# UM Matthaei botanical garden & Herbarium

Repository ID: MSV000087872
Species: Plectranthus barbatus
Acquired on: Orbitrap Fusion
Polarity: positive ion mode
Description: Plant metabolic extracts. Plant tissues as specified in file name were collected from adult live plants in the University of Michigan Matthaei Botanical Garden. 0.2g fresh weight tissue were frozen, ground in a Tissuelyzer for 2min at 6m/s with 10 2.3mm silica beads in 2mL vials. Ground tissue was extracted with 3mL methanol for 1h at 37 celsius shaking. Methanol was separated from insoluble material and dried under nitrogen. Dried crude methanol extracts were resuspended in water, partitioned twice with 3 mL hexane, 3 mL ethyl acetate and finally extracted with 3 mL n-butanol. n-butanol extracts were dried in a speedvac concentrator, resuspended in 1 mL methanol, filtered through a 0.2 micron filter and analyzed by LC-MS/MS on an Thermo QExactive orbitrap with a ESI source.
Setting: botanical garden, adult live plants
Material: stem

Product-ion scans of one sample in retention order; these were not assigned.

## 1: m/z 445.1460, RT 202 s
219.0168=7%
237.0269=4%
329.0604=4%
332.7281=4%
415.1354=15%
417.0692=7%
427.1370=6%
428.1876=6%
428.2510=5%
445.1459=100%

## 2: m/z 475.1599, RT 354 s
157.0644=8%
161.0597=6%
167.0700=15%
177.0543=44%
181.0490=12%
189.0908=24%
217.0853=24%
321.1119=12%
339.1236=7%
371.1481=100%

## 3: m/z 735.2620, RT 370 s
344.8575=3%
355.8734=3%
380.1228=7%
398.1335=11%
568.4417=3%
577.2030=7%
595.2140=100%
717.2490=6%
718.9578=3%
735.2602=37%

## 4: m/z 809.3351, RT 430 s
337.7698=12%
380.1207=5%
528.9830=5%
547.7011=4%
553.5159=4%
595.2138=13%
663.2146=4%
691.2702=100%
745.6268=9%
809.3352=7%

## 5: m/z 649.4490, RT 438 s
95.1070=7%
131.1064=7%
141.9143=7%
177.0880=100%
193.1192=34%
207.0983=50%
223.1295=94%
245.9130=7%
253.1402=52%
649.4494=9%

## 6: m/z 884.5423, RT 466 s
533.2171=17%
534.2254=10%
545.2169=32%
547.2325=16%
548.2357=8%
605.2378=37%
606.2452=28%
607.2518=14%
608.2574=10%
884.5416=100%

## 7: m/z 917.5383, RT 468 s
517.2220=20%
535.2336=14%
551.2267=21%
552.2362=35%
561.2116=19%
579.2219=29%
621.2327=53%
639.2425=100%
899.5345=18%
917.5383=14%

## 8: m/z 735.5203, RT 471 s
59.0498=5%
131.1066=6%
177.0879=92%
184.0729=5%
193.1194=65%
207.0981=23%
223.1297=100%
239.1603=5%
253.1398=24%
269.1695=12%

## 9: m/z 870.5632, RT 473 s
459.2173=4%
519.2383=13%
520.2448=8%
531.2386=12%
533.2534=7%
548.2769=6%
591.2593=12%
592.2661=28%
593.2751=6%
870.5626=100%

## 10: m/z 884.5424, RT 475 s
533.2166=16%
534.2236=7%
545.2174=32%
547.2325=14%
562.2556=7%
605.2380=35%
606.2455=25%
607.2532=11%
852.5165=7%
884.5414=100%

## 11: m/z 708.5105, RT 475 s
57.0704=2%
64.0682=1%
71.0496=1%
100.0963=2%
439.2015=14%
495.2650=95%
551.3273=100%
607.3900=86%
663.4533=54%

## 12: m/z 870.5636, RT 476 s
459.2172=4%
519.2375=12%
520.2455=9%
531.2383=13%
533.2529=7%
548.2767=6%
591.2586=13%
592.2658=29%
593.2739=7%
870.5624=100%

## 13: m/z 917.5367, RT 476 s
517.2216=18%
551.2212=18%
552.2318=31%
561.2089=25%
579.2177=24%
595.2513=14%
611.2501=12%
621.2321=67%
639.2425=100%
899.5328=18%

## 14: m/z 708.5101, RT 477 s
57.0704=2%
235.9658=2%
386.0708=2%
439.2018=12%
495.2647=94%
495.3374=5%
551.3275=100%
607.3900=84%
647.2916=2%
663.4520=56%

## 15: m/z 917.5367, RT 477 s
517.2211=19%
535.2319=14%
551.2255=19%
552.2349=40%
561.2079=21%
579.2184=33%
595.2547=13%
621.2333=58%
639.2419=100%
899.5298=19%

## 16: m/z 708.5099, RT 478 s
57.0706=2%
439.2021=12%
495.2651=95%
551.3268=100%
607.3892=86%
615.7932=2%
663.4519=52%

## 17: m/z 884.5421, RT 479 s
533.2173=20%
534.2247=9%
545.2172=36%
547.2333=13%
605.2382=35%
606.2456=29%
607.2524=8%
608.2574=7%
852.5155=8%
884.5418=100%

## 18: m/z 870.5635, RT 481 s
459.2163=3%
519.2380=10%
520.2451=8%
531.2379=11%
533.2536=6%
548.2772=6%
591.2590=11%
592.2656=25%
593.2734=6%
870.5621=100%

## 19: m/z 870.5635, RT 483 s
459.2159=3%
519.2380=12%
520.2460=8%
531.2377=11%
533.2538=7%
548.2773=6%
591.2587=12%
592.2657=28%
593.2739=7%
870.5621=100%

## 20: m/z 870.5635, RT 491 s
459.2171=4%
519.2380=12%
520.2453=8%
531.2381=12%
533.2540=8%
548.2772=5%
591.2591=12%
592.2659=29%
593.2736=7%
870.5621=100%

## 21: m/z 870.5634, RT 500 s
459.2169=3%
519.2382=11%
520.2455=8%
531.2378=11%
533.2534=7%
548.2769=6%
591.2589=11%
592.2657=26%
593.2735=7%
870.5621=100%

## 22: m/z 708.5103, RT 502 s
230.0899=2%
255.7999=2%
375.2928=2%
439.2018=12%
495.2648=83%
551.3270=100%
561.9700=2%
607.3899=77%
663.4519=52%
683.6760=2%

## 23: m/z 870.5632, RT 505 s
519.2379=10%
520.2469=8%
531.2373=10%
533.2520=6%
548.2766=4%
591.2582=11%
592.2658=24%
593.2744=8%
838.5318=3%
870.5619=100%
